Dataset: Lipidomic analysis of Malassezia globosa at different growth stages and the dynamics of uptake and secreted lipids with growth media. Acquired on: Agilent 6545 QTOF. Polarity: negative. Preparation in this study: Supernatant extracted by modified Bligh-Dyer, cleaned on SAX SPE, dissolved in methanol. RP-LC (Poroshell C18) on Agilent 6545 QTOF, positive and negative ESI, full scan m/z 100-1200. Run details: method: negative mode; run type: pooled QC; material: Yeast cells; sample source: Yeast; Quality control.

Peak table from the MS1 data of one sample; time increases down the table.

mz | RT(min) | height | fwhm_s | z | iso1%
161.004 | 23.45 | 1.1e3 | 8 | - | -
326.189 | 23.46 | 1.5e3 | 7 | - | -
297.154 | 23.47 | 1.2e3 | 2 | - | -
559.314 | 23.51 | 1.1e3 | 6 | - | -
186.956 | 23.57 | 1.1e3 | 4 | - | -
1967.474 | 23.58 | 2.4e3 | 4 | 1 | 154
1857.477 | 23.59 | 1.0e3 | 4 | - | -
203.015 | 23.60 | 1.1e3 | 3 | - | -
531.318 | 23.63 | 2.1e3 | 16 | - | -
218.928 | 23.64 | 1.4e3 | 3 | - | -
415.311 | 23.64 | 1.8e3 | 8 | - | -
559.313 | 23.65 | 1.1e3 | 10 | - | -
472.385 | 23.65 | 1.0e3 | 5 | - | -
516.324 | 23.65 | 1.6e3 | 29 | - | -
461.332 | 23.66 | 1.0e3 | 6 | - | -
514.326 | 23.67 | 2.4e3 | 27 | - | -
490.316 | 23.69 | 1.2e3 | 20 | - | -
756.628 | 23.69 | 1.0e3 | 11 | - | -
573.308 | 23.70 | 1.1e3 | 6 | - | -
257.937 | 23.71 | 1.1e3 | 6 | - | -
118.996 | 23.71 | 1.1e3 | 5 | - | -
572.311 | 23.73 | 1.2e3 | 1 | - | -
129.021 | 23.74 | 1.1e3 | 11 | - | -
143.901 | 23.75 | 2.3e3 | 6 | - | -
157.013 | 23.76 | 1.4e3 | 4 | - | -
202.018 | 23.76 | 1.2e3 | 5 | - | -
205.014 | 23.77 | 1.8e3 | 14 | - | -
566.382 | 23.78 | 2.5e3 | 9 | - | -
399.294 | 23.78 | 1.4e3 | 3 | - | -
415.322 | 23.79 | 2.1e3 | 4 | - | -
509.318 | 23.79 | 2.0e3 | 7 | - | -
289.058 | 23.79 | 1.5e3 | 5 | - | -
104.021 | 23.79 | 1.4e3 | 10 | - | -
114.005 | 23.79 | 1.3e3 | 6 | - | -
1751.411 | 23.79 | 2.1e3 | 7 | 1 | 92
186.007 | 23.79 | 1.9e3 | 9 | - | -
175.004 | 23.79 | 1.7e3 | 4 | - | -
1749.412 | 23.79 | 1.1e3 | 5 | - | -
454.292 | 23.79 | 1.0e3 | 9 | - | -
315.076 | 23.80 | 2.1e3 | 3 | - | -
261.004 | 23.80 | 1.7e3 | 5 | - | -
318.104 | 23.80 | 1.4e3 | 4 | - | -
216.055 | 23.80 | 1.4e3 | 5 | - | -
173.061 | 23.80 | 1.3e3 | 5 | - | -
304.051 | 23.80 | 2.0e3 | 4 | - | -
265.052 | 23.80 | 1.9e3 | 8 | - | -
713.623 | 23.80 | 1.7e3 | 6 | 1 | 34
200.059 | 23.80 | 1.6e3 | 5 | - | -
247.061 | 23.80 | 1.3e3 | 2 | - | -
294.182 | 23.80 | 1.1e3 | 5 | - | -
529.464 | 23.81 | 2.8e3 | 5 | 1 | 38
233.009 | 23.81 | 2.3e3 | 14 | - | -
203.000 | 23.81 | 1.5e3 | 11 | - | -
129.002 | 23.81 | 1.2e3 | 3 | - | -
289.109 | 23.81 | 1.2e3 | 3 | - | -
277.055 | 23.81 | 1.1e3 | 3 | - | -
1211.796 | 23.81 | 1.1e3 | 2 | 2 | 105
187.003 | 23.81 | 2.8e3 | 8 | - | -
115.001 | 23.81 | 2.3e3 | 6 | - | -
452.295 | 23.81 | 2.2e3 | 7 | - | -
149.009 | 23.81 | 2.1e3 | 4 | - | -
275.057 | 23.81 | 1.7e3 | 9 | - | -
319.100 | 23.81 | 1.6e3 | 5 | - | -
144.052 | 23.82 | 2.0e3 | 6 | - | -
132.014 | 23.82 | 1.6e3 | 3 | - | -
1750.413 | 23.82 | 1.6e3 | 7 | - | -
264.056 | 23.82 | 1.5e3 | 10 | - | -
136.891 | 23.82 | 1.3e3 | 4 | - | -
276.058 | 23.82 | 1.3e3 | 4 | - | -
313.218 | 23.82 | 1.3e3 | 11 | - | -
557.371 | 23.82 | 1.1e3 | 13 | - | -
165.001 | 23.83 | 1.7e3 | 3 | - | -
201.056 | 23.83 | 1.7e3 | 5 | - | -
607.461 | 23.83 | 1.3e3 | 7 | - | -
167.038 | 23.83 | 1.2e3 | 4 | - | -
260.007 | 23.83 | 1.1e3 | 8 | - | -
305.048 | 23.83 | 2.1e3 | 6 | - | -
191.015 | 23.83 | 1.3e3 | 7 | - | -
428.271 | 23.84 | 2.5e3 | 6 | - | -
415.316 | 23.84 | 1.8e3 | 2 | - | -
502.365 | 23.84 | 1.2e3 | 12 | - | -
510.319 | 23.84 | 1.1e3 | 13 | - | -
500.365 | 23.84 | 1.8e3 | 8 | - | -
217.053 | 23.84 | 1.5e3 | 8 | - | -
274.060 | 23.85 | 1.1e3 | 11 | - | -
298.049 | 23.85 | 1.8e3 | 7 | - | -
414.327 | 23.85 | 1.3e3 | 4 | - | -
372.067 | 23.85 | 1.2e3 | 4 | - | -
190.004 | 23.85 | 1.1e3 | 8 | - | -
1603.374 | 23.85 | 1.0e3 | 9 | - | -
232.013 | 23.86 | 1.7e3 | 12 | - | -
567.381 | 23.86 | 1.1e3 | 11 | - | -
299.046 | 23.86 | 1.1e3 | 8 | - | -
488.364 | 23.87 | 1.1e3 | 3 | - | -
1937.426 | 23.88 | 2.2e3 | 5 | 1 | 156
1911.429 | 23.88 | 1.5e3 | 5 | 1 | 101
161.004 | 23.88 | 1.2e3 | 10 | - | -
1955.471 | 23.88 | 1.1e3 | 4 | 1 | 69
431.301 | 23.89 | 1.3e3 | 10 | - | -
445.086 | 23.89 | 1.2e3 | 4 | - | -
1910.433 | 23.89 | 1.2e3 | 4 | - | -
471.334 | 23.89 | 1.0e3 | 18 | - | -
487.358 | 23.91 | 1.5e3 | 3 | - | -
415.321 | 23.91 | 2.3e3 | 8 | - | -
770.622 | 23.94 | 1.2e3 | 6 | - | -
457.321 | 23.95 | 1.1e3 | 5 | - | -
104.001 | 23.96 | 1.2e3 | 19 | - | -
340.204 | 23.99 | 1.0e3 | 16 | - | -
461.330 | 24.02 | 2.0e3 | 22 | - | -
312.173 | 24.04 | 1.0e3 | 8 | - | -
1027.868 | 24.05 | 1.4e3 | 21 | - | -
756.628 | 24.06 | 1.5e3 | 9 | - | -
163.004 | 24.06 | 1.0e3 | 15 | - | -
487.364 | 24.07 | 1.9e3 | 4 | 1 | 35
257.937 | 24.08 | 1.1e3 | 9 | - | -
457.320 | 24.09 | 1.2e3 | 5 | - | -
769.622 | 24.10 | 1.7e3 | 16 | - | -
116.928 | 24.10 | 1.5e3 | 11 | - | -
559.323 | 24.11 | 1.3e3 | 5 | - | -
573.312 | 24.12 | 1.1e3 | 6 | - | -
755.625 | 24.12 | 2.0e3 | 19 | - | -
530.322 | 24.13 | 1.3e3 | 4 | - | -
572.311 | 24.13 | 1.1e3 | 5 | - | -
768.625 | 24.13 | 1.0e3 | 9 | - | -
472.316 | 24.14 | 2.3e3 | 30 | - | -
428.307 | 24.14 | 1.1e3 | 13 | - | -
460.334 | 24.14 | 1.6e3 | 5 | - | -
415.316 | 24.15 | 2.3e3 | 10 | - | -
502.320 | 24.15 | 1.0e3 | 3 | - | -
458.311 | 24.16 | 3.0e3 | 2 | - | -
416.324 | 24.16 | 2.7e3 | 17 | - | -
128.999 | 24.16 | 1.9e3 | 13 | - | -
200.060 | 24.16 | 1.4e3 | 6 | - | -
187.004 | 24.17 | 2.7e3 | 4 | - | -
1676.392 | 24.17 | 1.5e3 | 7 | - | -
242.175 | 24.17 | 1.1e3 | 3 | - | -
247.062 | 24.17 | 1.1e3 | 2 | - | -
304.051 | 24.17 | 2.9e3 | 6 | - | -
264.055 | 24.17 | 1.6e3 | 6 | - | -
216.054 | 24.17 | 1.3e3 | 7 | - | -
1679.392 | 24.17 | 1.2e3 | 11 | 1 | 74
319.100 | 24.18 | 2.9e3 | 2 | - | -
1176.783 | 24.18 | 2.4e3 | 6 | 1 | 43
157.014 | 24.18 | 1.5e3 | 8 | - | -
1604.373 | 24.18 | 1.4e3 | 6 | - | -
202.002 | 24.18 | 1.4e3 | 9 | - | -
202.019 | 24.18 | 1.2e3 | 18 | - | -
557.349 | 24.18 | 1.1e3 | 5 | - | -
543.301 | 24.18 | 1.0e3 | 8 | - | -
318.104 | 24.19 | 2.5e3 | 4 | - | -
232.013 | 24.19 | 1.7e3 | 3 | - | -
112.007 | 24.19 | 1.6e3 | 5 | - | -
404.103 | 24.19 | 1.4e3 | 4 | - | -
274.060 | 24.19 | 1.3e3 | 6 | - | -
304.107 | 24.19 | 1.3e3 | 3 | - | -
172.064 | 24.19 | 1.2e3 | 7 | - | -
317.106 | 24.19 | 1.2e3 | 4 | - | -
566.383 | 24.19 | 3.0e3 | 13 | 1 | 53
289.058 | 24.19 | 2.7e3 | 3 | - | -
217.053 | 24.19 | 1.8e3 | 6 | - | -
261.004 | 24.19 | 1.3e3 | 9 | - | -
1944.459 | 24.19 | 1.1e3 | 4 | - | -
288.112 | 24.19 | 1.1e3 | 4 | - | -
1175.780 | 24.20 | 3.1e3 | 7 | - | -
529.464 | 24.20 | 2.9e3 | 7 | - | -
173.061 | 24.20 | 1.7e3 | 5 | - | -
1603.374 | 24.20 | 1.5e3 | 14 | - | -
190.004 | 24.20 | 1.4e3 | 5 | - | -
276.058 | 24.20 | 1.3e3 | 3 | - | -
1823.429 | 24.20 | 1.2e3 | 11 | 1 | 139
456.303 | 24.20 | 2.8e3 | 9 | - | -
115.002 | 24.20 | 2.6e3 | 10 | - | -
147.009 | 24.20 | 2.4e3 | 5 | - | -
530.467 | 24.20 | 1.7e3 | 4 | 1 | 35
203.016 | 24.20 | 1.6e3 | 4 | - | -
277.054 | 24.20 | 1.5e3 | 4 | - | -
117.000 | 24.20 | 1.3e3 | 6 | - | -
144.052 | 24.21 | 2.9e3 | 7 | - | -
103.057 | 24.21 | 1.0e3 | 10 | - | -
265.052 | 24.21 | 2.2e3 | 6 | - | -
275.057 | 24.21 | 2.1e3 | 5 | - | -
186.007 | 24.21 | 1.9e3 | 10 | - | -
1752.411 | 24.21 | 1.7e3 | 33 | - | -
313.218 | 24.21 | 1.6e3 | 8 | - | -
1677.392 | 24.21 | 1.5e3 | 32 | - | -
202.999 | 24.21 | 1.3e3 | 5 | - | -
418.326 | 24.22 | 1.8e3 | 17 | - | -
764.603 | 24.22 | 1.4e3 | 13 | - | -
1825.431 | 24.22 | 2.2e3 | 12 | 1 | 94
428.272 | 24.23 | 2.0e3 | 10 | - | -
430.272 | 24.24 | 1.8e3 | 11 | - | -
134.895 | 24.24 | 2.3e3 | 9 | - | -
446.320 | 24.24 | 1.8e3 | 14 | - | -
239.075 | 24.25 | 1.1e3 | 7 | - | -
240.061 | 24.25 | 2.6e3 | 5 | - | -
448.316 | 24.25 | 1.1e3 | 10 | - | -
462.312 | 24.26 | 1.0e3 | 2 | - | -
415.324 | 24.26 | 2.1e3 | 11 | - | -
114.005 | 24.26 | 1.4e3 | 3 | - | -
340.205 | 24.26 | 1.1e3 | 4 | - | -
